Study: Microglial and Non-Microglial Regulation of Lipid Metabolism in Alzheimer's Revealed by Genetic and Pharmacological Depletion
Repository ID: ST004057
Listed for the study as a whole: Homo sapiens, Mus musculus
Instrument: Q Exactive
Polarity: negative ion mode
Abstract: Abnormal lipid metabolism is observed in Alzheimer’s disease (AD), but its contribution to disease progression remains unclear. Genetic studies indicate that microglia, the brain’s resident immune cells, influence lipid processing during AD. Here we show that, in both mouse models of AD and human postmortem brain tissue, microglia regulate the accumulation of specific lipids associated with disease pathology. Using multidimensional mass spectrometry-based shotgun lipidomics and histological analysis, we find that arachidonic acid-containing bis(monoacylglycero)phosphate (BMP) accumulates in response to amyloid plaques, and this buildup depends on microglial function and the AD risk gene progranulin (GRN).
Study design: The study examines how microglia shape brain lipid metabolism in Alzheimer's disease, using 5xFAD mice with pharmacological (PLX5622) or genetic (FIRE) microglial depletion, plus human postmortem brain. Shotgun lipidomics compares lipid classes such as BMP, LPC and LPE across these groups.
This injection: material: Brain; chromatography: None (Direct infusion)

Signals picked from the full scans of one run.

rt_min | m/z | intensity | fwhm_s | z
0.94 | 945.501 | 8.0e4 | 5 | -
0.94 | 696.476 | 7.2e4 | 5 | -
0.95 | 740.423 | 8.4e4 | 5 | -
0.95 | 877.669 | 8.0e4 | 10 | -
0.95 | 868.539 | 6.5e4 | 5 | -
0.96 | 870.617 | 9.2e4 | 8 | -
0.96 | 744.624 | 9.0e4 | 4 | -
0.96 | 632.445 | 8.1e4 | 6 | -
0.97 | 816.545 | 7.4e4 | 3 | -
0.99 | 876.931 | 9.7e4 | 4 | -
0.99 | 842.929 | 8.7e4 | 8 | -
1.01 | 651.473 | 7.0e4 | 3 | -
1.02 | 851.522 | 9.6e4 | 5 | -
1.02 | 987.916 | 6.3e4 | 4 | -
1.03 | 819.571 | 9.1e4 | 6 | -
1.03 | 890.680 | 8.8e4 | 6 | -
1.03 | 876.524 | 8.5e4 | 4 | -
1.03 | 791.596 | 8.3e4 | 8 | -
1.03 | 976.925 | 8.2e4 | 10 | -
1.04 | 852.524 | 9.5e4 | 7 | -
1.04 | 778.533 | 9.2e4 | 7 | -
1.04 | 714.503 | 8.0e4 | 6 | -
1.04 | 654.556 | 7.1e4 | 2 | -
1.05 | 884.470 | 9.6e4 | 8 | -
1.05 | 782.405 | 8.9e4 | 20 | -
1.05 | 684.603 | 8.7e4 | 5 | -
1.05 | 886.441 | 8.3e4 | 19 | -
1.06 | 681.500 | 9.4e4 | 12 | -
1.06 | 889.668 | 9.2e4 | 8 | -
1.06 | 875.924 | 7.8e4 | 3 | -
1.07 | 568.436 | 9.9e4 | 13 | -
1.07 | 500.252 | 9.7e4 | 11 | -
1.07 | 875.489 | 9.4e4 | 8 | -
1.07 | 685.550 | 9.3e4 | 10 | -
1.07 | 835.572 | 8.3e4 | 8 | -
1.07 | 831.485 | 7.6e4 | 6 | -
1.07 | 626.525 | 7.3e4 | 10 | -
1.08 | 870.925 | 9.1e4 | 9 | -
1.08 | 847.502 | 8.7e4 | 20 | -
1.11 | 747.432 | 8.6e4 | 6 | -
1.11 | 810.596 | 8.5e4 | 4 | -
1.11 | 821.853 | 7.9e4 | 9 | -
1.11 | 921.925 | 7.1e4 | 3 | -
1.12 | 851.609 | 7.0e4 | 3 | -
1.13 | 884.470 | 9.7e4 | 5 | -
1.13 | 715.564 | 9.3e4 | 4 | -
1.13 | 709.940 | 8.6e4 | 8 | -
1.13 | 684.603 | 7.7e4 | 6 | -
1.13 | 970.917 | 7.0e4 | 8 | -
1.15 | 815.515 | 8.4e4 | 6 | -
1.16 | 809.562 | 9.9e4 | 12 | -
1.18 | 626.948 | 8.5e4 | 4 | -
1.18 | 596.353 | 7.5e4 | 8 | -
1.18 | 886.504 | 7.4e4 | 5 | -
1.19 | 860.470 | 8.7e4 | 3 | -
1.19 | 655.504 | 7.5e4 | 9 | -
1.19 | 877.668 | 8.1e4 | 15 | -
1.20 | 501.279 | 9.4e4 | 6 | -
1.20 | 772.581 | 8.1e4 | 5 | -
1.22 | 818.579 | 9.5e4 | 6 | -
1.22 | 500.252 | 8.6e4 | 8 | -
1.22 | 650.400 | 8.5e4 | 8 | -
1.22 | 873.593 | 7.6e4 | 5 | -
1.22 | 823.540 | 7.5e4 | 4 | -
1.22 | 874.649 | 7.2e4 | 5 | -
1.23 | 868.539 | 7.5e4 | 4 | -
1.24 | 906.592 | 7.3e4 | 4 | -
1.24 | 770.567 | 7.2e4 | 3 | -
1.24 | 529.310 | 6.9e4 | 9 | -
1.25 | 784.440 | 7.5e4 | 9 | -
1.26 | 870.924 | 1.0e5 | 9 | -
1.26 | 890.680 | 8.7e4 | 10 | -
1.26 | 628.380 | 8.4e4 | 14 | -
1.26 | 702.614 | 7.5e4 | 4 | -
1.26 | 745.414 | 7.3e4 | 11 | -
1.26 | 725.935 | 7.5e4 | 4 | -
1.27 | 728.629 | 7.5e4 | 8 | -
1.27 | 923.609 | 7.2e4 | 3 | -
1.28 | 852.524 | 9.9e4 | 6 | -
1.28 | 599.317 | 8.0e4 | 6 | -
1.29 | 853.842 | 8.7e4 | 5 | -
1.29 | 810.597 | 8.7e4 | 8 | -
1.29 | 875.489 | 8.6e4 | 4 | -
1.29 | 876.483 | 8.6e4 | 7 | -
1.29 | 858.550 | 7.9e4 | 12 | -
1.30 | 684.471 | 9.4e4 | 8 | -
1.30 | 825.928 | 7.1e4 | 4 | -
1.31 | 843.590 | 8.8e4 | 7 | -
1.31 | 752.845 | 7.1e4 | 5 | -
1.31 | 837.472 | 6.0e4 | 5 | -
1.33 | 874.649 | 7.9e4 | 6 | -
1.33 | 873.592 | 9.5e4 | 5 | -
1.33 | 868.539 | 7.3e4 | 5 | -
1.34 | 632.445 | 9.1e4 | 9 | -
1.34 | 815.722 | 8.7e4 | 12 | -
1.34 | 976.924 | 8.6e4 | 8 | -
1.34 | 809.562 | 8.2e4 | 7 | -
1.34 | 906.592 | 6.4e4 | 5 | -
1.35 | 796.462 | 9.5e4 | 10 | -
1.36 | 730.562 | 9.6e4 | 20 | -
1.36 | 795.593 | 8.4e4 | 8 | -
1.38 | 740.423 | 7.2e4 | 6 | -
1.39 | 628.379 | 7.6e4 | 3 | -
1.40 | 950.441 | 8.1e4 | 6 | -
1.40 | 846.477 | 7.7e4 | 12 | -
1.40 | 755.497 | 7.6e4 | 10 | -
1.40 | 824.472 | 5.8e4 | 4 | -
1.42 | 879.497 | 9.4e4 | 16 | -
1.42 | 714.504 | 7.1e4 | 10 | -
1.43 | 904.594 | 9.8e4 | 6 | -
1.43 | 820.538 | 8.6e4 | 7 | -
1.43 | 860.470 | 8.1e4 | 5 | -
1.43 | 824.527 | 7.6e4 | 3 | -
1.44 | 786.498 | 9.1e4 | 4 | -
1.44 | 821.466 | 8.8e4 | 3 | -
1.44 | 875.925 | 8.2e4 | 3 | -
1.44 | 824.350 | 7.9e4 | 4 | -
1.45 | 776.495 | 9.8e4 | 32 | -
1.45 | 681.500 | 9.3e4 | 6 | -
1.45 | 782.405 | 8.0e4 | 9 | -
1.45 | 865.567 | 8.0e4 | 4 | -
1.46 | 889.668 | 6.5e4 | 6 | -
1.46 | 838.537 | 1.0e5 | 4 | -
1.46 | 874.649 | 9.5e4 | 21 | -
1.46 | 870.618 | 9.3e4 | 26 | -
1.46 | 906.592 | 7.7e4 | 3 | -
1.48 | 725.432 | 6.1e4 | 7 | -
1.49 | 873.593 | 8.9e4 | 7 | -
1.50 | 877.668 | 9.7e4 | 7 | -
1.50 | 501.279 | 8.9e4 | 22 | -
1.50 | 791.596 | 8.7e4 | 4 | -
1.50 | 726.942 | 6.7e4 | 6 | -
1.51 | 815.516 | 8.3e4 | 12 | -
1.51 | 658.429 | 7.9e4 | 5 | -
1.52 | 721.500 | 9.8e4 | 13 | -
1.52 | 837.472 | 9.3e4 | 5 | -
1.52 | 526.954 | 9.2e4 | 12 | -
1.52 | 821.606 | 8.4e4 | 10 | -
1.52 | 838.519 | 7.5e4 | 11 | -
1.52 | 802.494 | 7.3e4 | 4 | -
1.53 | 808.678 | 9.2e4 | 6 | -
1.53 | 715.563 | 7.8e4 | 4 | -
1.54 | 976.924 | 7.6e4 | 3 | -
1.55 | 770.566 | 8.9e4 | 5 | -
1.56 | 815.515 | 7.3e4 | 4 | -
1.56 | 775.932 | 7.1e4 | 5 | -
1.58 | 730.562 | 1.0e5 | 8 | -
1.58 | 599.316 | 8.1e4 | 5 | -
1.58 | 919.596 | 8.1e4 | 9 | -
1.58 | 860.552 | 7.8e4 | 6 | -
1.58 | 877.585 | 7.4e4 | 3 | -
1.59 | 568.265 | 9.0e4 | 17 | -
1.59 | 876.525 | 8.4e4 | 5 | -
1.59 | 739.390 | 7.8e4 | 7 | -
1.59 | 916.506 | 7.8e4 | 3 | -
1.60 | 970.935 | 7.3e4 | 4 | -
1.60 | 542.949 | 7.0e4 | 3 | -
1.60 | 904.594 | 9.1e4 | 12 | -
1.60 | 591.400 | 8.9e4 | 6 | -
1.60 | 795.593 | 8.8e4 | 5 | -
1.60 | 918.830 | 8.5e4 | 4 | -
1.61 | 725.935 | 9.6e4 | 3 | -
1.61 | 741.500 | 9.5e4 | 12 | -
1.61 | 870.618 | 8.7e4 | 11 | -
1.61 | 745.414 | 7.8e4 | 8 | -
1.62 | 659.944 | 9.3e4 | 4 | -
1.62 | 886.920 | 8.2e4 | 4 | -
1.62 | 861.545 | 7.8e4 | 4 | -
1.62 | 950.441 | 6.5e4 | 4 | -
1.62 | 604.476 | 5.8e4 | 6 | -
1.63 | 858.550 | 9.4e4 | 4 | -
1.63 | 898.505 | 8.9e4 | 6 | -
1.63 | 822.478 | 8.6e4 | 5 | -
1.63 | 874.603 | 7.2e4 | 5 | -
1.64 | 889.668 | 7.1e4 | 13 | -
1.65 | 650.400 | 7.9e4 | 10 | -
1.66 | 824.472 | 8.1e4 | 5 | -
1.67 | 726.942 | 8.3e4 | 6 | -
1.67 | 654.556 | 7.0e4 | 7 | -
1.67 | 651.472 | 6.6e4 | 5 | -
1.67 | 782.405 | 9.5e4 | 16 | -
1.67 | 900.482 | 8.4e4 | 7 | -
1.67 | 576.951 | 7.9e4 | 4 | -
1.68 | 976.925 | 9.6e4 | 8 | -
1.68 | 632.445 | 9.5e4 | 21 | -
1.68 | 903.520 | 8.6e4 | 4 | -
1.68 | 529.309 | 6.5e4 | 5 | -
1.70 | 838.366 | 6.1e4 | 5 | -
1.71 | 604.513 | 9.4e4 | 14 | -
1.71 | 872.515 | 7.7e4 | 6 | -
1.71 | 831.485 | 7.6e4 | 7 | -
1.72 | 816.545 | 9.9e4 | 6 | -
1.73 | 628.379 | 9.8e4 | 11 | -
1.73 | 898.504 | 9.5e4 | 5 | -
1.73 | 760.944 | 6.9e4 | 5 | -
1.73 | 626.525 | 6.8e4 | 5 | -
1.74 | 834.575 | 9.7e4 | 20 | -
1.74 | 684.471 | 8.7e4 | 19 | -
1.74 | 846.478 | 8.1e4 | 9 | -
1.74 | 500.252 | 7.7e4 | 19 | -
1.74 | 884.470 | 9.4e4 | 9 | -
1.74 | 755.497 | 7.3e4 | 5 | -
1.74 | 819.610 | 6.9e4 | 7 | -
1.75 | 783.568 | 8.2e4 | 7 | -
1.75 | 851.521 | 7.0e4 | 11 | -
1.75 | 862.550 | 6.3e4 | 6 | -
1.78 | 911.463 | 7.0e4 | 4 | -
1.79 | 876.931 | 9.4e4 | 5 | -
1.79 | 720.856 | 8.6e4 | 8 | -
1.79 | 893.617 | 8.4e4 | 12 | -
1.79 | 856.514 | 8.4e4 | 6 | -
1.80 | 860.550 | 7.9e4 | 7 | -
1.81 | 849.593 | 9.9e4 | 6 | -
1.81 | 873.593 | 7.5e4 | 17 | -
1.81 | 852.524 | 9.7e4 | 29 | -
1.81 | 709.940 | 9.2e4 | 7 | -
1.81 | 810.596 | 8.3e4 | 21 | -
1.82 | 791.596 | 9.2e4 | 9 | -
1.82 | 976.924 | 8.6e4 | 8 | -
1.83 | 820.539 | 9.8e4 | 18 | -
1.83 | 831.485 | 7.7e4 | 4 | -
1.84 | 872.633 | 9.9e4 | 3 | -
1.84 | 576.951 | 9.2e4 | 4 | -
1.84 | 898.505 | 9.0e4 | 11 | -
1.84 | 655.504 | 7.7e4 | 7 | -
1.85 | 876.524 | 8.7e4 | 5 | -
1.86 | 740.423 | 1.0e5 | 20 | -
1.86 | 890.680 | 9.4e4 | 10 | -
1.87 | 741.500 | 9.0e4 | 14 | -
1.87 | 804.934 | 8.5e4 | 4 | -
1.87 | 856.533 | 7.3e4 | 3 | -
1.88 | 876.482 | 8.5e4 | 9 | -
1.88 | 755.497 | 7.1e4 | 2 | -
1.88 | 877.669 | 6.8e4 | 4 | -
1.89 | 808.678 | 8.9e4 | 12 | -
1.89 | 604.513 | 7.9e4 | 4 | -
1.89 | 870.925 | 7.6e4 | 5 | -
1.89 | 870.618 | 7.5e4 | 4 | -
1.89 | 908.921 | 6.4e4 | 4 | -
1.90 | 860.470 | 9.2e4 | 50 | -
1.92 | 858.550 | 9.7e4 | 7 | -
1.92 | 588.953 | 8.0e4 | 6 | -
1.92 | 911.462 | 6.5e4 | 4 | -
1.92 | 680.571 | 6.3e4 | 10 | -
1.93 | 851.522 | 8.1e4 | 8 | -
1.94 | 770.566 | 7.9e4 | 3 | -
1.94 | 775.931 | 9.3e4 | 14 | -
1.94 | 626.948 | 9.2e4 | 5 | -
1.94 | 843.590 | 7.9e4 | 3 | -
1.95 | 604.476 | 9.7e4 | 6 | -
1.95 | 715.564 | 9.2e4 | 4 | -
1.95 | 837.471 | 8.5e4 | 5 | -
1.95 | 681.500 | 8.4e4 | 10 | -
1.95 | 581.431 | 6.5e4 | 7 | -
1.96 | 501.278 | 8.7e4 | 11 | -
1.96 | 831.485 | 7.6e4 | 6 | -
1.97 | 848.562 | 9.2e4 | 4 | -
1.97 | 820.639 | 8.1e4 | 12 | -
1.97 | 875.488 | 7.9e4 | 11 | -
1.98 | 650.400 | 9.7e4 | 9 | -
1.98 | 876.525 | 9.1e4 | 4 | -
1.98 | 822.478 | 9.0e4 | 17 | -
1.98 | 529.309 | 7.9e4 | 7 | -
1.99 | 714.504 | 7.9e4 | 4 | -
2.00 | 884.469 | 9.9e4 | 13 | -
2.00 | 632.445 | 8.7e4 | 4 | -
2.01 | 873.593 | 7.9e4 | 3 | -
2.01 | 725.432 | 7.3e4 | 8 | -
2.01 | 783.568 | 7.6e4 | 12 | -
2.02 | 709.940 | 1.0e5 | 15 | -
2.02 | 815.722 | 1.0e5 | 14 | -
2.02 | 772.581 | 1.0e5 | 13 | -
2.03 | 750.480 | 9.3e4 | 7 | -
2.03 | 877.668 | 9.0e4 | 4 | -
2.03 | 776.939 | 8.6e4 | 11 | -
2.03 | 893.617 | 7.5e4 | 4 | -
2.04 | 758.566 | 9.7e4 | 7 | -
2.04 | 810.596 | 9.6e4 | 37 | -
2.04 | 591.399 | 8.4e4 | 7 | -
2.05 | 834.575 | 9.4e4 | 17 | -
2.05 | 834.945 | 8.7e4 | 5 | -
2.05 | 768.953 | 6.9e4 | 3 | -
2.05 | 685.550 | 6.8e4 | 3 | -
2.06 | 874.603 | 8.8e4 | 6 | -
2.06 | 825.928 | 8.5e4 | 7 | -
2.06 | 945.501 | 8.2e4 | 6 | -
2.07 | 900.482 | 9.4e4 | 7 | -
2.07 | 740.424 | 9.0e4 | 15 | -
2.07 | 846.477 | 7.8e4 | 11 | -
2.07 | 833.543 | 7.7e4 | 5 | -
2.08 | 684.471 | 8.3e4 | 6 | -
2.08 | 851.521 | 8.3e4 | 4 | -
2.08 | 874.511 | 8.4e4 | 5 | -
2.09 | 745.414 | 9.6e4 | 21 | -
2.10 | 599.317 | 8.5e4 | 13 | -
2.11 | 819.571 | 8.0e4 | 11 | -
2.12 | 721.500 | 9.5e4 | 13 | -
2.12 | 820.539 | 8.8e4 | 5 | -
2.13 | 849.593 | 8.5e4 | 14 | -
2.13 | 821.763 | 7.8e4 | 7 | -
2.14 | 626.525 | 9.0e4 | 5 | -
2.14 | 903.520 | 7.4e4 | 6 | -
2.14 | 947.580 | 7.1e4 | 7 | -
2.15 | 861.545 | 7.6e4 | 15 | -
2.15 | 976.925 | 8.8e4 | 5 | -
2.15 | 920.589 | 6.3e4 | 5 | -
2.16 | 681.500 | 1.0e5 | 8 | -
2.16 | 823.540 | 9.6e4 | 13 | -
2.16 | 739.390 | 7.8e4 | 5 | -
2.17 | 856.533 | 8.7e4 | 5 | -
2.17 | 833.543 | 8.0e4 | 3 | -
2.18 | 851.522 | 9.7e4 | 6 | -
2.18 | 816.545 | 9.3e4 | 4 | -
2.18 | 822.478 | 7.8e4 | 7 | -
2.18 | 886.504 | 7.2e4 | 5 | -
2.18 | 877.668 | 7.1e4 | 6 | -
2.19 | 884.469 | 9.1e4 | 7 | -
2.19 | 676.945 | 8.9e4 | 7 | -
2.22 | 858.550 | 9.8e4 | 21 | -
2.22 | 650.400 | 7.2e4 | 5 | -
2.22 | 675.938 | 9.1e4 | 5 | -
2.23 | 916.506 | 8.3e4 | 4 | -
2.24 | 753.559 | 9.7e4 | 5 | -
2.24 | 847.502 | 9.6e4 | 14 | -
2.24 | 898.484 | 9.5e4 | 10 | -
2.24 | 715.564 | 8.7e4 | 11 | -
2.24 | 820.539 | 8.3e4 | 7 | -
2.24 | 921.925 | 8.1e4 | 14 | -
2.24 | 745.414 | 7.6e4 | 3 | -
2.24 | 720.856 | 7.2e4 | 3 | -
2.24 | 796.463 | 5.9e4 | 3 | -
2.25 | 873.593 | 9.7e4 | 18 | -
2.25 | 791.597 | 7.3e4 | 9 | -
2.25 | 750.480 | 7.2e4 | 6 | -
2.25 | 807.502 | 7.2e4 | 6 | -
2.27 | 754.548 | 8.9e4 | 13 | -
2.27 | 815.722 | 8.8e4 | 4 | -
2.27 | 738.537 | 7.3e4 | 4 | -
2.29 | 848.562 | 9.1e4 | 4 | 1
2.32 | 919.596 | 7.8e4 | 4 | -
2.33 | 824.527 | 9.6e4 | 6 | -
2.34 | 845.606 | 9.9e4 | 15 | -
2.34 | 819.571 | 9.8e4 | 3 | -
2.34 | 626.948 | 8.9e4 | 6 | -
2.34 | 769.498 | 8.8e4 | 8 | -
2.34 | 590.497 | 8.3e4 | 4 | -
2.34 | 810.940 | 6.9e4 | 5 | -
2.35 | 916.507 | 6.7e4 | 5 | -
2.35 | 958.917 | 9.2e4 | 10 | -
2.35 | 843.590 | 8.5e4 | 6 | -
2.35 | 628.379 | 8.4e4 | 6 | -
2.35 | 834.944 | 7.4e4 | 7 | -
2.37 | 704.941 | 9.4e4 | 3 | -
2.37 | 681.500 | 8.1e4 | 19 | -
2.38 | 856.533 | 1.0e5 | 11 | -
2.38 | 844.483 | 7.2e4 | 5 | -
2.40 | 889.668 | 7.6e4 | 21 | -
2.40 | 591.399 | 7.2e4 | 8 | -
2.42 | 782.405 | 9.0e4 | 10 | -
2.42 | 902.634 | 8.4e4 | 3 | -
2.43 | 770.932 | 8.2e4 | 9 | -
2.43 | 688.946 | 6.7e4 | 9 | -
2.43 | 626.525 | 6.7e4 | 5 | -
2.45 | 527.444 | 6.8e4 | 4 | -
2.46 | 810.539 | 9.1e4 | 7 | -
2.46 | 950.441 | 8.2e4 | 3 | -
2.47 | 905.516 | 7.1e4 | 4 | -
2.49 | 834.945 | 8.8e4 | 6 | -
2.49 | 582.233 | 7.0e4 | 3 | -
2.49 | 760.944 | 1.0e5 | 6 | -
2.49 | 918.830 | 8.1e4 | 13 | -
2.51 | 921.925 | 8.5e4 | 5 | -
2.51 | 976.925 | 8.4e4 | 7 | -
2.51 | 822.477 | 8.1e4 | 5 | -
2.52 | 904.513 | 9.8e4 | 5 | -
2.52 | 843.590 | 8.3e4 | 4 | -
2.52 | 529.310 | 6.4e4 | 6 | -
2.53 | 906.593 | 9.5e4 | 3 | -
2.54 | 804.934 | 8.0e4 | 8 | -
2.55 | 861.546 | 9.9e4 | 13 | -
2.56 | 590.497 | 8.5e4 | 3 | -
2.56 | 802.494 | 8.5e4 | 17 | -
2.56 | 872.516 | 8.1e4 | 9 | -
2.56 | 632.445 | 8.1e4 | 10 | -
2.56 | 872.670 | 6.8e4 | 4 | -
2.57 | 588.952 | 8.6e4 | 5 | -
2.57 | 704.941 | 6.3e4 | 4 | -
2.58 | 877.669 | 8.3e4 | 4 | -
2.59 | 958.917 | 9.9e4 | 9 | -
2.60 | 760.581 | 1.0e5 | 14 | -
2.60 | 833.502 | 6.4e4 | 4 | -
2.61 | 772.581 | 8.5e4 | 12 | -
2.61 | 740.424 | 7.7e4 | 8 | -
2.61 | 820.539 | 7.7e4 | 4 | -
2.62 | 718.536 | 8.7e4 | 5 | -
2.62 | 604.476 | 8.3e4 | 6 | -
2.62 | 860.470 | 8.2e4 | 4 | -
2.62 | 837.472 | 7.8e4 | 4 | -
2.63 | 527.443 | 9.3e4 | 8 | -
2.63 | 851.521 | 7.0e4 | 5 | -
